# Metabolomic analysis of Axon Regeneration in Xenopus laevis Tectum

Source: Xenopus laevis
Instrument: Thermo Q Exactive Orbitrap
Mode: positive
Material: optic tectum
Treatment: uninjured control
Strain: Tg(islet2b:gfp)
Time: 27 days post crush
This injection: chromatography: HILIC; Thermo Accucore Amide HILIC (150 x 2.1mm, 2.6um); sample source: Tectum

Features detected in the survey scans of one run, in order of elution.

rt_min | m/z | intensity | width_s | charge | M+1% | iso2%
2.30 | 400.3047 | 4.5e5 | 5 | - | - | -
2.30 | 240.1798 | 4.4e5 | 4 | - | - | -
2.30 | 205.0789 | 4.4e5 | 5 | - | - | -
2.30 | 299.3049 | 4.4e5 | 5 | - | - | -
2.30 | 122.0964 | 4.4e5 | 5 | - | - | -
2.30 | 239.1483 | 4.4e5 | 5 | - | - | -
2.30 | 387.0862 | 4.3e5 | 6 | - | - | -
2.30 | 434.2658 | 4.3e5 | 5 | - | - | -
2.30 | 545.2437 | 4.2e5 | 12 | - | - | -
2.30 | 405.0521 | 4.2e5 | 5 | - | - | -
2.30 | 258.2783 | 4.1e5 | 4 | - | - | -
2.30 | 752.5134 | 4.1e5 | 4 | 1 | 51 | -
2.30 | 133.0757 | 4.1e5 | 5 | - | - | -
2.30 | 608.3836 | 4.0e5 | 4 | - | - | -
2.30 | 529.2707 | 4.0e5 | 5 | - | - | -
2.30 | 416.2837 | 4.0e5 | 4 | - | - | -
2.30 | 251.1845 | 3.9e5 | 5 | - | - | -
2.30 | 525.2862 | 3.8e5 | 4 | - | - | -
2.30 | 506.3232 | 3.8e5 | 5 | - | - | -
2.30 | 368.2883 | 3.7e5 | 5 | - | - | -
2.30 | 495.0891 | 3.6e5 | 7 | - | - | -
2.30 | 786.4742 | 3.6e5 | 5 | - | - | -
2.30 | 354.4083 | 3.6e5 | 4 | - | - | -
2.30 | 428.3357 | 3.4e5 | 5 | - | - | -
2.30 | 336.2732 | 3.4e5 | 6 | - | - | -
2.30 | 91.0537 | 3.3e5 | 4 | - | - | -
2.30 | 669.4161 | 3.3e5 | 5 | - | - | -
2.30 | 376.3562 | 3.3e5 | 7 | - | - | -
2.30 | 796.5386 | 3.2e5 | 5 | - | - | -
2.30 | 334.2860 | 3.1e5 | 7 | - | - | -
2.30 | 536.6111 | 3.1e5 | 4 | - | - | -
2.30 | 155.1175 | 3.1e5 | 5 | - | - | -
2.30 | 268.2109 | 3.0e5 | 5 | - | - | -
2.30 | 276.2678 | 3.0e5 | 4 | - | - | -
2.30 | 195.1222 | 3.0e5 | 5 | - | - | -
2.30 | 462.2966 | 3.0e5 | 6 | - | - | -
2.30 | 386.2372 | 2.7e5 | 5 | - | - | -
2.30 | 296.2423 | 2.7e5 | 5 | - | - | -
2.30 | 389.2497 | 2.7e5 | 5 | - | - | -
2.30 | 222.1694 | 2.7e5 | 5 | - | - | -
2.30 | 830.4994 | 2.6e5 | 5 | - | - | -
2.30 | 200.2366 | 2.5e5 | 5 | - | - | -
2.30 | 479.0941 | 2.4e5 | 5 | - | - | -
2.30 | 148.0964 | 2.4e5 | 7 | - | - | -
2.30 | 155.1539 | 2.4e5 | 5 | - | - | -
2.30 | 460.3101 | 2.4e5 | 5 | - | - | -
2.30 | 421.3159 | 2.3e5 | 5 | - | - | -
2.30 | 460.2746 | 2.3e5 | 5 | - | - | -
2.30 | 560.4136 | 2.1e5 | 4 | - | - | -
2.30 | 550.3486 | 2.1e5 | 5 | - | - | -
2.30 | 573.2961 | 2.1e5 | 5 | - | - | -
2.30 | 119.0853 | 2.0e5 | 5 | - | - | -
2.30 | 226.9508 | 1.9e5 | 8 | - | - | -
2.30 | 570.4564 | 1.9e5 | 5 | - | - | -
2.30 | 90.0917 | 1.9e5 | 6 | - | - | -
2.30 | 173.0779 | 1.9e5 | 5 | - | - | -
2.30 | 342.2111 | 1.9e5 | 8 | - | - | -
2.30 | 291.2153 | 1.8e5 | 5 | - | - | -
2.30 | 713.4428 | 1.8e5 | 7 | - | - | -
2.30 | 517.3911 | 1.7e5 | 6 | - | - | -
2.30 | 272.2574 | 1.7e5 | 7 | - | - | -
2.30 | 474.2900 | 1.7e5 | 5 | - | - | -
2.30 | 87.6996 | 1.6e5 | 4 | - | - | -
2.30 | 193.1331 | 1.6e5 | 5 | - | - | -
2.30 | 114.0662 | 1.5e5 | 5 | - | - | -
2.30 | 250.2006 | 1.5e5 | 5 | - | - | -
2.30 | 430.2631 | 1.5e5 | 6 | - | - | -
2.42 | 566.3436 | 1.1e6 | 4 | 1 | 31 | 33
2.42 | 95.0606 | 1.1e6 | 4 | - | - | -
2.42 | 488.3566 | 1.1e6 | 4 | 1 | 25 | -
2.42 | 228.2679 | 1.0e6 | 4 | 1 | 12 | -
2.42 | 75.1003 | 1.0e6 | 4 | - | - | -
2.42 | 203.1749 | 9.9e5 | 4 | - | - | -
2.42 | 318.2781 | 9.9e5 | 4 | 1 | 21 | -
2.42 | 118.1226 | 9.9e5 | 4 | - | - | -
2.42 | 337.1452 | 9.8e5 | 4 | 1 | 20 | -
2.42 | 654.3959 | 9.7e5 | 4 | 1 | 37 | 26
2.42 | 87.0920 | 9.5e5 | 4 | - | - | -
2.42 | 321.1299 | 9.1e5 | 4 | - | - | -
2.42 | 365.1560 | 9.0e5 | 4 | 1 | 23 | -
2.42 | 476.3051 | 8.9e5 | 5 | 1 | 18 | -
2.42 | 326.3770 | 8.9e5 | 4 | 1 | 29 | -
2.42 | 522.3176 | 8.6e5 | 4 | 1 | 27 | 27
2.42 | 337.2395 | 8.4e5 | 5 | 1 | 15 | -
2.42 | 328.2319 | 8.2e5 | 5 | 1 | 12 | -
2.42 | 141.1383 | 7.9e5 | 4 | - | - | -
2.42 | 132.1017 | 7.7e5 | 4 | - | - | -
2.42 | 81.0452 | 7.7e5 | 4 | - | - | -
2.42 | 368.4239 | 7.5e5 | 4 | 1 | 30 | -
2.42 | 100.1123 | 7.5e5 | 5 | - | - | -
2.42 | 277.1132 | 7.4e5 | 4 | 1 | 22 | -
2.42 | 664.4609 | 7.3e5 | 5 | 1 | 36 | 12
2.42 | 296.2938 | 7.2e5 | 5 | - | - | -
2.42 | 553.3120 | 6.8e5 | 4 | 1 | 37 | -
2.42 | 314.3043 | 6.7e5 | 4 | 1 | 17 | -
2.42 | 409.1821 | 6.7e5 | 4 | - | - | -
2.42 | 111.0917 | 6.7e5 | 4 | - | - | -
2.42 | 597.3380 | 6.5e5 | 4 | 1 | 37 | -
2.42 | 312.2886 | 6.5e5 | 4 | - | - | -
2.42 | 270.2783 | 6.5e5 | 4 | - | - | -
